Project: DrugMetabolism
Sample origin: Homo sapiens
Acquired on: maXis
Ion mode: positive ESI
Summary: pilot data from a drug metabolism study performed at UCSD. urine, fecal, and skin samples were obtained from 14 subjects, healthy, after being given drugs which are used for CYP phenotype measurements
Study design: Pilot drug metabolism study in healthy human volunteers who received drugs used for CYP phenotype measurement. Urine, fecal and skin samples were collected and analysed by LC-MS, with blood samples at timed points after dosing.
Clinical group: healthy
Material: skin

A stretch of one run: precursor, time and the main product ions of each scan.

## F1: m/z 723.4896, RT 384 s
439.2024 10
495.2680 19
551.3294 30
552.3304 11
607.3903 43
608.3957 12
663.4543 100
664.4544 42
665.4625 11
685.4346 23

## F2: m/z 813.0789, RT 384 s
159.1375 48
186.1222 60
447.2943 54
563.3840 47
652.5935 71
810.5302 48
810.7822 45
811.2805 58
811.5344 56
813.0841 100

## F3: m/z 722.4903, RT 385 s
439.2056 5
495.2657 15
551.3286 15
552.3308 7
607.3936 24
608.3950 14
663.4540 100
664.4564 49
665.4620 12
685.4356 12

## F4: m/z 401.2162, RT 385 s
117.9564 9
163.0740 12
338.9713 6
352.6785 100
353.1743 31
353.6750 45
354.6662 7
360.6908 10
382.1807 7
399.3064 95

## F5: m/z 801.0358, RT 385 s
81.0264 30
117.0891 44
175.1311 35
215.1454 28
244.1657 49
389.2516 28
505.3293 32
797.5178 100
798.5251 30
801.0349 64

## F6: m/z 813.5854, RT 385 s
233.1790 31
389.2498 29
563.3748 41
652.5892 68
810.7728 65
811.0226 33
811.2833 29
811.5190 100
811.6204 39
813.5836 71

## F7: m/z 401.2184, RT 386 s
163.0747 20
301.1829 8
352.6784 100
353.1534 12
353.1810 17
353.6712 16
360.1871 14
378.0008 9
399.2086 9
399.3082 74

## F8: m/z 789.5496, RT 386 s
99.0763 35
101.0929 35
108.0801 38
117.0869 74
124.0833 74
137.1044 49
159.1349 36
175.1302 100
233.1760 85
663.4578 40

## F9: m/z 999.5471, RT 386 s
157.1184 3
233.1768 4
337.1044 100
338.1054 20
685.4400 17
686.4409 6
899.9656 2

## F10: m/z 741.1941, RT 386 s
175.1293 29
239.0945 22
299.0613 100
300.0607 29
359.0304 28
415.0381 36
429.0905 32
430.0924 30
503.1054 56
504.1142 51

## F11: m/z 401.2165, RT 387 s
163.0734 14
191.1531 7
352.6835 39
353.1841 36
353.6769 19
354.1812 11
355.6779 9
360.1749 12
389.7136 10
399.3076 100

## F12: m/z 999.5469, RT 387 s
108.0818 3
175.1340 3
176.1347 3
233.1706 2
335.1832 3
337.1059 100
338.1077 13
367.2750 3
685.4319 18
686.4485 7

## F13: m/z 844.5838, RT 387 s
117.0870 32
175.1301 19
233.1749 19
841.5455 100
841.9113 25
842.2116 18
842.2628 23
842.5464 59
842.9256 21
844.5782 66

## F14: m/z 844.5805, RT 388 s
175.1330 26
233.1736 20
365.1330 16
841.5419 87
841.6599 13
841.9182 24
842.2535 18
842.5489 35
842.8923 15
844.5802 100

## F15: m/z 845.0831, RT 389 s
115.0757 9
137.1065 9
175.1374 12
195.1442 9
233.1732 12
841.5438 42
841.9050 10
842.5463 25
843.5670 80
845.0835 100

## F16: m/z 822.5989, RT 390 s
87.0407 27
108.0824 45
115.0728 31
117.0877 83
166.1246 31
175.1311 91
195.1465 26
204.1537 27
233.1726 100
291.2219 28

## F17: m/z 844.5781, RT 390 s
101.0903 6
317.8907 5
499.3423 4
563.3668 5
841.5399 21
841.5859 11
841.9158 9
842.0934 6
842.5474 21
844.5781 100

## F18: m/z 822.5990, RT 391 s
99.0756 21
108.0838 20
117.0879 59
137.1052 21
157.1215 29
159.1349 20
175.1322 100
233.1744 41
262.1942 21
291.2144 41

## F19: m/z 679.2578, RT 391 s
117.0865 3
157.1032 3
159.1323 4
337.1053 54
338.1083 15
365.1348 100
366.1389 29
367.1349 3
380.2507 3
677.5538 3

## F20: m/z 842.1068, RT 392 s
87.0381 29
108.0806 25
115.0739 39
117.0883 100
166.1242 35
175.1305 56
233.1751 26
401.2927 26
499.3476 28
842.1065 57

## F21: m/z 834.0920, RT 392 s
117.0877 60
157.1204 40
175.1315 63
186.1220 100
215.1442 83
244.1644 85
273.1871 68
302.2076 69
830.0607 47
830.5633 45

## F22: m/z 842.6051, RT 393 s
99.0762 98
117.0879 100
175.1282 97
186.1178 46
195.1469 44
207.1496 43
525.3498 48
839.6542 48
840.6658 34
842.6028 88

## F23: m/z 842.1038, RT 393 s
99.0760 29
101.0931 26
117.0876 75
175.1303 53
233.1724 54
273.1841 21
291.2146 32
563.3798 22
839.6587 56
842.1033 100

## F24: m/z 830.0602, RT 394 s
117.0873 45
175.1297 93
186.1229 68
215.1442 69
233.1725 59
244.1649 84
273.1846 58
447.2953 52
505.3343 45
830.0613 100

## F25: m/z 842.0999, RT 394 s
99.0751 26
115.0721 23
117.0875 75
159.1378 29
175.1314 100
233.1733 37
447.2941 27
505.3405 30
839.6628 46
842.1055 75

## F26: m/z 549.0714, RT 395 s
79.0585 50
117.0868 51
157.1259 31
175.1312 55
204.1528 36
233.1715 37
251.1793 28
337.1058 100
547.3812 41
547.4380 32

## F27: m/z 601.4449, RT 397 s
117.0889 15
283.2651 11
317.1728 18
318.1782 15
319.1995 8
411.3634 100
412.3665 36
558.0136 10
599.4292 17
601.4420 57

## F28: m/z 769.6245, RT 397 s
117.0890 18
169.0366 9
197.1497 10
219.1538 20
299.0645 9
435.2822 13
678.6954 9
767.4955 58
767.6042 79
769.6197 100

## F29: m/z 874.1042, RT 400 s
101.0913 14
103.0717 8
117.0856 13
159.1354 13
349.2593 7
871.5875 7
871.6368 10
872.1168 10
872.6035 55
874.1058 100

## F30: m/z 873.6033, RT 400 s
117.0824 4
159.1385 10
175.1311 5
235.1667 5
244.1602 4
351.2319 6
822.5698 4
871.1299 14
871.6034 8
873.5995 100

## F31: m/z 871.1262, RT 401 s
159.1315 39
227.1953 51
229.1431 47
275.2169 37
505.3410 39
621.4139 43
867.5914 69
867.9149 100
869.6109 43
871.1132 83

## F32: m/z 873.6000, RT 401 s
101.0912 4
117.0889 3
159.1367 6
175.1304 8
233.1755 4
273.1817 4
621.4122 4
871.1199 14
871.6166 9
873.6007 100

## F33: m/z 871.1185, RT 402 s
133.0787 43
159.1354 69
175.1280 100
217.1767 77
273.1842 69
679.4536 47
795.5700 52
867.5831 54
867.9111 41
871.1187 64

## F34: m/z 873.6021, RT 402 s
117.0887 3
175.1321 4
219.1545 2
273.1850 2
389.2586 2
795.5395 2
870.6357 2
871.1220 8
871.6269 9
873.6017 100

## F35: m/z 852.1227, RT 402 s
101.0908 21
108.0814 50
115.0713 24
117.0875 100
137.1053 41
175.1313 93
204.1524 25
233.1756 76
291.2151 53
320.2416 26

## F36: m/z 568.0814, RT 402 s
99.0748 12
108.0803 31
115.0806 11
117.0868 100
137.1040 31
175.1293 15
233.1723 20
282.2770 16
299.3093 10
565.5695 31

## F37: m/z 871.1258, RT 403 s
101.0948 60
175.1305 79
206.1387 45
227.1994 41
233.1745 55
302.2012 37
447.2921 65
621.4182 55
867.5777 37
871.1172 100

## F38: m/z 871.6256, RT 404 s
117.0867 100
175.1300 73
186.1223 64
215.1411 80
291.2189 64
389.2490 45
621.4119 47
795.5436 49
867.9102 49
871.6207 83

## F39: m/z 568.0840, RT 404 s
108.0824 45
115.0669 13
117.0868 35
137.1039 16
166.1250 11
175.1319 32
176.1346 15
204.1565 16
411.3601 100
565.5721 29

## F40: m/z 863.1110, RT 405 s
117.0873 55
175.1326 61
186.1220 44
215.1453 54
233.1728 53
244.1656 81
273.1856 100
302.2080 78
331.2317 36
679.4584 42

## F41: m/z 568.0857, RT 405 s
99.0756 21
108.0814 34
117.0873 45
137.1037 38
175.1316 49
204.1579 30
233.1716 35
291.2170 21
411.3622 100
412.3645 34

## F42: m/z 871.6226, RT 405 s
117.0874 47
159.1365 42
175.1314 36
186.1252 30
206.1366 30
273.1971 24
302.2104 23
389.2551 30
679.4576 39
871.6354 100

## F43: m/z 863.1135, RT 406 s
101.0914 56
117.0879 77
175.1302 79
186.1221 92
215.1419 95
244.1661 80
273.1874 100
302.2090 63
331.2260 62
447.2977 60

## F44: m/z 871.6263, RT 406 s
115.0743 30
117.0857 27
207.1493 28
217.1772 33
496.8304 25
505.3380 22
563.3834 41
679.4566 32
737.5004 27
871.6246 100

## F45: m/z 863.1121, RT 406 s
117.0862 49
175.1294 54
186.1219 56
215.1465 67
233.1756 45
244.1641 81
273.1857 100
331.2302 45
505.3405 54
737.5039 47

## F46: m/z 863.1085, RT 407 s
99.0758 43
117.0885 58
157.1192 43
186.1220 100
215.1440 77
244.1665 79
273.1866 88
302.2072 68
447.2995 45
679.4595 46

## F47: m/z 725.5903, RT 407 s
117.0858 13
495.2801 12
551.3452 9
607.3903 17
663.4603 45
664.4470 19
685.4315 10
723.4738 17
723.5728 54
725.5925 100

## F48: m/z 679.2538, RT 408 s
99.0733 3
115.1090 2
117.0900 3
337.1043 51
338.1083 13
365.1358 100
366.1373 22
367.1452 3
677.4379 2
677.5367 5

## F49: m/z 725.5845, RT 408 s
232.1284 8
551.3293 17
607.3923 10
663.4478 25
664.4515 16
665.4632 8
723.4572 16
723.5032 11
723.5748 43
725.5912 100

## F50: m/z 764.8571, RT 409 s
115.0701 11
117.0875 35
159.1351 14
166.1244 11
175.1328 19
233.1744 20
467.3091 17
737.5052 14
762.8609 32
764.8582 100

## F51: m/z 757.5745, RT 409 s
117.0859 23
248.1672 13
409.2889 10
438.2880 10
737.5008 12
753.6258 12
754.4865 35
754.6206 13
755.5031 12
757.5807 100

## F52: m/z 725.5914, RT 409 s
117.0863 7
495.2703 9
607.3853 16
607.4266 7
663.4519 35
664.4641 16
685.4440 9
723.4864 14
723.5767 31
725.5916 100

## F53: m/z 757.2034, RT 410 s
101.0931 58
117.0879 83
273.1869 59
409.2649 89
438.7846 75
753.5135 86
754.4856 100
755.4702 57
755.5015 74
755.5451 69

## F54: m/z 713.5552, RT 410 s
117.0885 15
159.1330 14
204.1700 9
400.9419 11
657.4874 8
679.6506 9
710.4540 33
710.6277 9
711.5701 27
713.5535 100

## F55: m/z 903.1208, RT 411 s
117.0893 16
159.1356 12
175.1346 19
899.6014 18
899.9716 11
900.1487 16
900.5768 11
900.6375 21
901.6113 70
903.1250 100

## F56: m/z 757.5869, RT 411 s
99.0747 13
101.0894 15
117.0897 15
325.2217 13
409.2686 28
438.2861 14
754.4866 23
754.6146 14
755.5134 14
757.5762 100

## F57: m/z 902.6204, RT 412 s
159.1408 4
175.1302 4
339.2401 5
899.5787 6
899.6261 14
899.9559 6
900.2963 8
900.6108 6
900.6527 10
902.6205 100

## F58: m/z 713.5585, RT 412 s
117.0862 16
141.1601 9
159.1359 12
415.9426 11
701.7233 10
710.4572 21
710.5771 11
710.6449 12
711.5438 12
713.5497 100

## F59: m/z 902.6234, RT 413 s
233.1704 5
244.1656 8
621.4153 9
679.4631 6
899.1266 6
899.6249 7
899.9452 6
900.2985 9
900.6195 6
902.6203 100

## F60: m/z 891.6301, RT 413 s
115.0708 36
117.0865 53
186.1224 53
215.1441 35
273.1833 54
302.2090 69
503.3096 44
887.5995 39
888.1068 100
888.5928 56

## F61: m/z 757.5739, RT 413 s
206.1399 12
227.1985 10
380.2488 11
438.2843 11
467.3084 11
496.3272 12
505.3372 14
583.3928 12
753.4701 11
757.5784 100

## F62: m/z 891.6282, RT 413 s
157.1185 40
175.1321 41
215.1461 40
233.1745 47
273.1871 61
302.2061 43
389.2614 56
887.5970 100
888.1014 58
888.5919 73

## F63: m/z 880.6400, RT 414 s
99.0771 38
101.0930 33
108.0829 40
115.0736 50
117.0867 43
175.1307 90
233.1738 100
262.1939 59
320.2304 30
349.2600 31

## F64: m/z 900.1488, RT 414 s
99.0774 32
159.1340 42
175.1403 27
233.1767 29
291.2123 42
389.2484 35
447.2923 30
503.3168 29
897.6931 31
900.1516 100

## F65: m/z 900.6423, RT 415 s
157.0984 42
157.1268 32
159.1312 44
217.1675 30
244.1635 47
302.2010 44
389.2522 46
679.4507 31
795.5396 39
900.6292 100

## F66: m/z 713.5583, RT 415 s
166.1246 4
196.1384 4
209.1432 4
312.2342 5
709.5956 9
710.4667 13
711.4639 7
711.5366 4
711.5855 4
713.5541 100

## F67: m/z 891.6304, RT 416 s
117.0875 88
157.1176 61
175.1300 87
186.1234 67
215.1444 69
244.1654 100
273.1848 71
302.2064 61
389.2643 49
888.1015 49

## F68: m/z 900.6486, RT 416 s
87.0379 26
117.0897 49
217.1667 23
233.1683 23
331.2310 25
447.2885 34
621.4208 31
679.4485 30
737.5007 26
900.6451 100

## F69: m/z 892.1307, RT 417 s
117.0863 77
175.1323 75
186.1218 54
215.1435 67
233.1752 47
244.1673 81
273.1868 100
302.2065 64
331.2227 47
679.4622 53

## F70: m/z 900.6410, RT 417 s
117.0876 33
175.1340 47
186.1235 47
215.1469 27
217.1780 49
244.1638 29
505.3329 37
563.3808 61
737.5021 47
900.6484 100

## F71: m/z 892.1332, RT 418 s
101.0924 49
117.0872 47
175.1293 57
186.1217 57
215.1444 100
244.1690 82
273.1867 99
302.2082 62
447.2949 56
795.5407 53

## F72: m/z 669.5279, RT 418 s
117.0882 5
195.0970 5
217.1786 7
218.7965 5
237.1042 4
329.1755 5
635.3898 5
666.4370 4
667.4456 5
669.5263 100

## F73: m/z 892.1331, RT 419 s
117.0871 62
157.1188 47
175.1307 92
186.1220 87
215.1447 54
233.1723 44
244.1652 74
273.1875 100
302.2092 64
505.3413 39

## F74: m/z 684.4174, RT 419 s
117.0882 15
337.1068 21
365.1342 14
367.1432 14
513.2480 13
569.3190 29
625.3880 61
626.3839 27
681.5687 100
682.5712 57

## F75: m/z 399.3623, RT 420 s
115.9561 15
163.0725 12
199.0667 19
299.1598 18
347.9875 11
357.9948 15
378.0017 17
387.0052 18
397.2957 12
399.3656 100

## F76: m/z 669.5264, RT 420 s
325.2017 7
439.2067 6
551.3186 5
607.3947 15
608.4080 13
666.4502 8
666.5676 7
667.4024 6
667.5492 10
669.5231 100

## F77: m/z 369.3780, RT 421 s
115.9613 8
225.9912 6
235.1736 6
243.2143 9
243.8901 8
324.3265 28
324.3578 7
367.1417 12
367.3505 8
369.3834 100

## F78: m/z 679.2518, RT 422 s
265.1871 2
337.1046 39
338.1105 10
365.1358 100
366.1375 30
367.1385 5
677.4791 3
677.5312 3

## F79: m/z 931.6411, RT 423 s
160.1489 8
185.1153 9
233.1720 10
283.2610 11
771.1555 8
928.6438 11
929.6085 24
929.6641 13
930.0460 8
931.6365 100

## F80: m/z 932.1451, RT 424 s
99.0753 11
117.0888 8
159.1388 9
505.3279 20
928.1559 10
928.6617 10
929.1483 17
930.1669 15
930.6334 92
932.1472 100

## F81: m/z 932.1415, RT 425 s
157.1199 6
217.1757 6
679.4574 5
884.6095 6
929.1513 9
929.6019 13
929.6609 15
930.1625 13
930.6367 37
932.1403 100

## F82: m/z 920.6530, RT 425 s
101.0912 25
117.0857 43
175.1282 30
214.1398 33
244.1694 24
679.4609 24
795.5203 30
916.6197 88
917.1205 100
917.6186 54

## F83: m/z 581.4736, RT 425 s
123.0811 13
234.2325 9
262.2516 37
263.2562 9
337.1078 8
544.4984 7
562.5225 28
578.6564 19
579.6653 24
581.4753 100

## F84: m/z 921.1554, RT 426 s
117.0858 36
157.1195 44
215.1454 41
244.1668 53
273.1860 57
302.2084 59
447.2935 37
853.5983 43
917.1219 100
917.6187 63

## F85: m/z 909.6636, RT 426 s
101.0937 23
115.0701 24
117.0877 50
137.1015 19
157.1268 20
175.1332 100
204.1454 33
233.1773 53
291.2166 39
349.2502 22

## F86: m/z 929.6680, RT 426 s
113.0433 19
157.1181 20
175.1349 20
186.1166 17
262.1972 23
419.3011 18
563.3807 33
926.6824 27
927.2039 23
929.6716 100

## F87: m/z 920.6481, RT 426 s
157.1004 49
175.1312 54
186.1225 62
215.1436 44
273.1862 86
302.2108 84
505.3330 46
916.6198 78
917.1119 100
917.6233 95

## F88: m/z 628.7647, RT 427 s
157.1049 12
157.1227 10
174.0688 13
186.1248 10
251.8137 12
261.1292 20
323.1035 9
625.5024 100
626.5046 56
628.7659 80

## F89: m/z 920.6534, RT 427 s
101.0907 52
117.0881 65
157.1208 56
175.1304 73
215.1436 49
244.1659 48
621.4169 60
916.6218 92
917.1194 100
917.6271 86

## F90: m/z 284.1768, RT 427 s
89.0539 39
148.9621 20
233.8862 14
233.9100 18
238.8755 39
243.8876 39
251.9056 27
261.8941 100
279.9025 43
280.9022 13

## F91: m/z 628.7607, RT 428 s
154.9209 8
233.1752 10
239.1027 8
307.0880 8
444.2644 13
625.4987 100
625.5861 14
626.4466 12
626.5067 56
628.7628 76

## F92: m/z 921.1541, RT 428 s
99.0764 74
117.0886 100
157.1202 78
175.1294 89
186.1227 73
215.1479 72
233.1771 71
244.1678 92
273.1870 98
505.3350 67

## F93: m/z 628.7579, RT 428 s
157.1193 9
175.1330 7
193.7735 7
357.7057 8
386.2430 8
387.2232 9
505.3393 10
625.5034 100
626.5120 31
628.7581 81

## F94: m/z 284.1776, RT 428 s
220.8661 12
233.8975 50
243.8778 17
245.8848 17
251.9109 13
256.8858 23
259.8998 12
261.8949 100
277.9091 12
279.9066 79

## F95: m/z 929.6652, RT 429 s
99.0758 26
117.0877 28
302.2104 31
331.2369 23
447.2912 23
679.4536 33
737.4957 61
795.5261 22
853.5967 23
929.6708 100

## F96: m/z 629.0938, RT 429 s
81.0247 9
99.0730 11
133.0840 9
175.1321 15
209.0334 9
357.2060 9
505.3387 11
625.4985 45
626.5016 24
629.0950 100

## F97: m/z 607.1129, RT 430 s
99.0769 26
108.0821 43
115.0703 20
117.0872 100
137.1054 34
166.1247 32
175.1312 71
195.1484 22
233.1763 63
366.1451 30

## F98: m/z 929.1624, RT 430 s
175.1337 20
186.1249 41
215.1398 23
235.1661 22
445.2801 20
506.3369 31
679.4575 22
795.5326 19
853.5912 23
929.1667 100

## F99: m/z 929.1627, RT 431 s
117.0878 42
273.1851 20
299.7298 20
505.3308 19
563.3912 22
621.4291 21
679.4452 56
737.4755 19
795.5449 20
929.1649 100

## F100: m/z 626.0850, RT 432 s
540.0004 3
541.0088 3
622.0287 16
623.0314 100
624.0316 16
